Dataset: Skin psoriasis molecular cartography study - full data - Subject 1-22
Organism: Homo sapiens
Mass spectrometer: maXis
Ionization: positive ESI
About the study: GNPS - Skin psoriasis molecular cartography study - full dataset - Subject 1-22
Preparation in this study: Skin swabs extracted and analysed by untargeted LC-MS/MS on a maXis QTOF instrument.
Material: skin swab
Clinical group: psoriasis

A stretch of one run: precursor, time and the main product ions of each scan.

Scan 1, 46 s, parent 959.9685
mz,intensity
173.1198,100
616.7720,82
374.8385,72
166.0778,63
957.9796,48
826.9698,43
899.1443,43
446.9195,37
587.6243,31
941.8045,29
657.4683,22

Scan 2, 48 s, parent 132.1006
mz,intensity
132.1001,100
86.0995,23

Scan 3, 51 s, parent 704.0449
mz,intensity
644.0073,100
644.9906,30
501.8158,22
416.7563,16
487.9561,16
296.1352,15
117.0874,13
528.6743,10
638.1450,4

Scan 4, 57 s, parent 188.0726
mz,intensity
188.0719,100
181.9781,31
171.0590,20
113.0229,18
97.9914,17
181.9507,16
146.0599,16
173.1176,15
137.9600,15
127.0417,11
147.0673,9
130.0837,5

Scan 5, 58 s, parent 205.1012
mz,intensity
188.0711,100
186.9554,13
103.0505,6
170.0539,6
118.0610,5
132.9812,5

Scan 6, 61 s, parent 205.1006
mz,intensity
188.0717,100
146.0595,31
189.0756,28
144.0781,17
159.0893,16
165.1095,15
182.9526,14
118.0600,11
147.0321,4

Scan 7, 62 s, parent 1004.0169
mz,intensity
944.0008,100
944.9914,28
779.1213,9
964.0544,7
902.0086,6
840.8366,6
985.0292,6
347.9948,3

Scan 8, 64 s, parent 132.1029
mz,intensity
132.1004,100
113.9658,20

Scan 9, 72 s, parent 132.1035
mz,intensity
132.1005,100
113.9641,17
113.0595,16
114.0495,13
86.1034,12

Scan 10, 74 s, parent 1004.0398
mz,intensity
943.9855,100
945.0261,24
84.0759,14
517.9175,11
563.9016,10
575.2092,9
645.6810,8
814.5990,8
941.1901,8
910.6633,7
622.0226,5
753.1201,5
812.7604,5
957.9491,5
485.7764,5
946.0360,4
949.8229,4

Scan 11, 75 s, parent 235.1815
mz,intensity
125.0267,100
206.9798,62

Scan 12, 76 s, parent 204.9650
mz,intensity
188.0709,100
189.0752,12
146.0562,8
187.0696,7
147.0625,7
187.9205,6

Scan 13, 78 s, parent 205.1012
mz,intensity
188.0719,100
187.0965,9
181.9478,8
102.0552,8
146.0520,6
189.0754,6

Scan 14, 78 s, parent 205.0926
mz,intensity
188.0709,100
205.0957,25
146.0622,12
189.0716,10
159.1036,9
179.0671,8
119.0757,7
127.1129,7
158.0036,6
160.0655,4
132.0783,4

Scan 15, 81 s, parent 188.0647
mz,intensity
170.0574,100
181.9536,76
84.9610,72
120.9796,72
113.0224,65
146.0606,64
177.0187,64
159.9671,62
146.1225,32
147.0398,17
145.9124,12

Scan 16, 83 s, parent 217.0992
mz,intensity
189.9983,100
133.8879,85
155.0683,85
194.9463,85
111.0493,33

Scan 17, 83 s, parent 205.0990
mz,intensity
188.0693,100
189.0739,47
146.0568,21
159.1015,12
101.0568,11
200.9907,10
205.0992,5

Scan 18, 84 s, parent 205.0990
mz,intensity
188.0721,100
146.0592,22
205.0971,17
170.0576,12
181.9562,10
186.9563,8
167.0395,5
149.0235,5
120.0804,4
160.0889,4
189.0636,4
159.0907,3

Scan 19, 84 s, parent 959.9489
mz,intensity
957.9848,100
279.9200,67
661.8967,67
713.9878,57
573.0674,49
572.9452,48
666.4467,44
721.7980,44
644.0226,43
859.1684,36
655.7710,27
667.3812,23
667.1545,15

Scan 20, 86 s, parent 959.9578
mz,intensity
957.9745,100
856.9509,51
364.9368,49
877.1002,42
801.7502,41
245.9401,40
701.8442,40
468.8319,34
623.0125,32
676.7601,32
177.0547,27
819.0150,27
693.8470,25

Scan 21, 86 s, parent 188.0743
mz,intensity
188.0755,100
163.9383,25
181.9532,23
170.0580,17
144.0746,15
147.9642,14
159.9695,12
146.0628,11
129.0493,11

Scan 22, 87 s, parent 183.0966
mz,intensity
159.9690,100
97.9672,22
158.0014,14
141.9567,10

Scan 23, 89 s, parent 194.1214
mz,intensity
126.9492,100
140.9543,88
190.9825,81

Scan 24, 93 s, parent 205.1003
mz,intensity
188.0700,100
189.0720,42
144.0838,34
117.0747,23
182.9540,18
187.0060,18
169.0872,10
159.0912,9
191.8395,6

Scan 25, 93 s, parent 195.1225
mz,intensity
166.9851,100
195.1225,76
179.0676,66
135.0421,58

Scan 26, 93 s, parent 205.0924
mz,intensity
188.0704,100
189.0705,13
159.0946,8
144.0781,7
163.1109,5
165.1107,5
146.0612,5
118.0700,4
132.0860,4
187.0045,3

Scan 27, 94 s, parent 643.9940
mz,intensity
298.9442,100
552.6168,38
603.8193,34

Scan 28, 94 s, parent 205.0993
mz,intensity
188.0702,100
146.0579,25
189.0772,18
181.0078,9
147.0633,8
170.0837,7
160.0969,6

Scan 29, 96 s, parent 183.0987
mz,intensity
159.9686,100
183.1010,51
160.9755,20
158.9811,20
141.9591,15
128.9388,14
167.1048,14
128.0735,12
177.9768,11
131.9717,9
146.9977,7

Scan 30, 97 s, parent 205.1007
mz,intensity
188.0705,100
189.0781,23
158.0030,16
146.0627,15
170.0593,13
159.0918,13
97.9847,10
148.0664,6
101.9423,6
133.0866,6
187.0932,6

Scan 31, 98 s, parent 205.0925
mz,intensity
188.0696,100
189.0735,26
146.0629,15
159.0956,9
144.0839,7
181.9512,5
116.9991,5
176.0227,5
147.0676,5
185.9982,5
170.0629,4
118.0661,4
117.9359,4
158.0801,3
127.1122,3

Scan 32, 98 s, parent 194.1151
mz,intensity
194.1171,100
101.0596,17
163.0309,14
135.0483,13

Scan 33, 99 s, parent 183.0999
mz,intensity
159.9699,100
183.0977,66
141.9530,38
97.9671,24
125.0322,16
153.0523,14
124.0786,13
169.0316,13
160.9858,13
161.9746,11
131.9755,7
98.9697,7
113.9585,7
177.9810,6

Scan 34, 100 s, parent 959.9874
mz,intensity
579.0759,100
334.9181,95
808.0067,79
499.0231,72
712.9034,68
394.9135,67
404.7923,64
679.4285,63
272.9171,47
678.8359,45
339.2867,44
570.2372,44
957.9759,40
777.4099,35
281.1322,33
208.1353,32
845.1029,21

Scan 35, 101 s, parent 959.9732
mz,intensity
959.9661,100
957.9756,27
321.9301,19
686.9401,19
956.9947,18
703.6992,17
686.9674,16
194.9874,15
580.6024,14
734.0044,12
478.0541,12
767.8787,10
825.9756,10
379.8415,6
564.8290,5

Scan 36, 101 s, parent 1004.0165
mz,intensity
943.9959,100
944.9807,21
86.0945,18
223.0974,16
375.0145,15
235.0513,15
344.8162,14
1000.4648,14
80.9505,13
449.9186,13
561.9268,12
550.9673,11
922.0133,10
622.0306,9
632.1083,9
715.8182,9
945.0654,9
508.0136,8
621.7041,8
545.9084,7
809.9282,6
945.9808,5

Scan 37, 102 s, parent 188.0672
mz,intensity
188.0700,100
146.0573,17
113.9523,8
143.9944,7
159.9634,5
144.0722,5
170.0595,5
177.0128,5
165.0245,4

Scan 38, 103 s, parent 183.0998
mz,intensity
159.9689,100
183.1015,56
97.9685,49
177.9804,38
95.0842,24
165.0975,22
143.9624,20
161.9725,19
138.9546,18
166.0518,16
158.9717,14
131.9730,8

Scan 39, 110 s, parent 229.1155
mz,intensity
229.1172,100
183.1130,80
118.0857,49
131.9748,12
184.1202,9
119.0948,9
146.9648,8
182.1910,8
205.0141,7
203.1138,7
209.9777,7
116.0665,7
181.9529,6

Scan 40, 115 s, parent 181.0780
mz,intensity
181.0779,100
125.0582,33
97.9636,24
107.0889,17
150.9758,16
159.9663,14

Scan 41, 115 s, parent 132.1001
mz,intensity
132.0994,100
86.0977,30
104.0076,19
122.0187,18

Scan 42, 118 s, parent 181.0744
mz,intensity
181.0751,100
159.9646,26
124.0503,16
141.9653,13
81.0745,9
157.9681,9
123.0796,9

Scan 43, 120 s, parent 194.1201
mz,intensity
194.1188,100
97.9916,30
175.0454,24
135.0424,19

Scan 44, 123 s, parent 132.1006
mz,intensity
132.1020,100
86.0979,82
113.9676,9

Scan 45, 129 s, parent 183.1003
mz,intensity
183.0977,100
165.1157,31
97.9640,30
165.0877,28
159.9650,20
131.9715,11
113.9648,5

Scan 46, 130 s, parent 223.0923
mz,intensity
223.0944,100
198.9520,12
221.3072,4

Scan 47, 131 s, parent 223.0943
mz,intensity
223.0915,100
150.0132,11
141.9533,9
154.0530,8
170.9714,8
195.0104,7
190.0368,7

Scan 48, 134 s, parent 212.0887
mz,intensity
212.0921,100
195.1203,29
84.9616,16
170.1621,16
151.1112,15
121.0263,15
179.0636,14
113.0274,13
149.0054,13
143.9994,11

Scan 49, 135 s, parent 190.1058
mz,intensity
190.1039,100
144.1015,94
118.0830,32
149.9685,25
168.9153,23
167.9720,21
144.1865,13
144.8795,7

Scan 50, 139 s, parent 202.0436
mz,intensity
202.0439,100
175.0327,12

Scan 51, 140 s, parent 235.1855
mz,intensity
235.1832,100
217.0390,19
194.9401,18
164.9416,18
199.1757,18
157.0833,17
206.9712,17
86.0975,15
229.9940,10
162.0610,9
217.0984,9
176.0750,7

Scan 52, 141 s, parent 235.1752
mz,intensity
86.0972,100
125.0338,93
102.0534,72
210.9546,72
213.9201,52
207.0700,42
208.0508,39
199.0894,24

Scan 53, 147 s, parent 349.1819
mz,intensity
349.1863,100
214.9455,17
185.0797,15
270.1325,14
232.0543,13
313.0792,13
134.9930,12
221.0757,10
181.0761,10
347.1172,7

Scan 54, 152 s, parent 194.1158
mz,intensity
194.1197,100
117.0887,22
170.0523,20
177.0211,20
169.9823,17

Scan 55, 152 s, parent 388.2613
mz,intensity
371.2255,100
177.1142,34
212.1486,29
207.1397,29
195.1222,24
308.1407,23
325.1302,23
211.9376,19
372.2286,18
226.1518,17
327.1934,16
386.1610,16
373.2271,14
361.2521,13
343.9814,5

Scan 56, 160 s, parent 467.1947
mz,intensity
467.1916,100
209.0792,17
243.0910,8
450.2270,6
409.1788,5
255.0916,5
351.0038,5
427.2363,5
355.0800,4
317.0611,4

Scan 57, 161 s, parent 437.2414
mz,intensity
437.2365,100
176.9795,17
243.0811,16
311.0228,12
311.1731,7
420.1507,7
427.0233,6
401.2547,6
305.1030,5

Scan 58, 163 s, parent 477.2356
mz,intensity
477.2350,100
233.1235,26
280.9602,18
341.2423,17
263.1284,15
459.2797,15
107.0519,15
363.0044,15
206.9600,14
133.0448,11
281.1049,10
359.1350,10

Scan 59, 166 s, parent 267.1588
mz,intensity
267.1556,100
249.1578,18
193.0221,15
115.0726,14
141.0881,13
207.0913,12
186.1215,11
231.9682,11
152.1437,10
265.0721,10
167.1422,8
265.1867,8
233.1138,8
198.9588,7
250.1571,4

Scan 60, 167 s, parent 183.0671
mz,intensity
183.0667,100
159.9696,80
177.9768,25
143.0413,21
113.9657,19
141.9648,17
99.0920,15
97.9643,15
123.0767,15
160.9670,15
156.0726,15
139.0996,14
90.9478,12
123.0370,10

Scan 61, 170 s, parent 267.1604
mz,intensity
249.1113,100
250.1117,31
173.0485,19
172.0544,17
191.1121,15
237.1073,11
265.1449,8
187.0813,7

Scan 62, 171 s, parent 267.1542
mz,intensity
267.1530,100
249.1099,81
250.1109,21
159.0819,16
191.1042,13
171.1101,12
221.1118,12
250.1468,11
173.0611,11
191.0862,11
208.0142,10
189.0544,9
242.9095,7
225.1047,7
173.1015,7
189.0918,5
179.1815,5
193.0815,4

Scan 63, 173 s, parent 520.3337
mz,intensity
520.3385,100
503.3139,84
133.0898,25
267.1904,18
498.5056,15
323.3704,15
177.1096,14
459.2782,14
507.5037,13
504.3032,12
219.1103,12
359.1306,12
159.0835,11
140.0494,11
447.0690,11
474.2273,10
461.0003,9
225.0101,9
436.9849,9
429.1491,9
282.0449,9
384.1704,8
